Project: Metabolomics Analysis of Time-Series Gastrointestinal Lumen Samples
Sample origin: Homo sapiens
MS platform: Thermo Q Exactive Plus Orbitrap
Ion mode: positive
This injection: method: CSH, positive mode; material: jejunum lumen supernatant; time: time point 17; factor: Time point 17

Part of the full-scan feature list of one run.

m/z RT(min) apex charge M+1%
465.302 3.21 5.1e5 - -
506.272 3.21 4.6e5 - -
1224.892 3.21 4.6e5 - -
881.570 3.21 3.1e5 - -
318.242 3.21 3.1e5 - -
464.305 3.21 1.3e5 - -
1648.181 3.21 3.6e5 - -
296.260 3.22 7.0e5 - -
140.998 3.22 1.1e5 - -
1061.667 3.23 2.8e5 - -
619.240 3.23 2.1e5 - -
142.004 3.24 3.8e5 - -
472.402 3.24 3.3e5 - -
167.035 3.24 1.6e5 - -
159.012 3.24 7.0e5 - -
787.590 3.24 3.9e5 1 51
811.573 3.24 3.4e5 1 56
359.317 3.25 6.4e5 - -
395.315 3.25 4.2e5 - -
341.306 3.25 3.1e5 - -
362.928 3.25 2.4e5 - -
341.318 3.25 1.9e5 - -
460.271 3.25 1.1e5 - -
288.923 3.26 4.2e5 - -
214.144 3.26 2.2e5 - -
430.915 3.26 2.2e5 - -
214.110 3.26 2.1e5 - -
220.935 3.26 1.6e5 - -
278.895 3.26 1.2e5 - -
197.168 3.26 1.1e5 - -
310.312 3.27 6.9e5 1 20
131.163 3.27 4.9e5 - -
214.068 3.27 1.6e5 - -
336.291 3.27 1.5e5 - -
747.595 3.27 6.5e5 - -
159.027 3.27 1.1e5 - -
332.294 3.28 2.5e5 - -
391.256 3.28 1.9e5 - -
525.174 3.28 1.7e5 - -
614.412 3.28 1.4e5 - -
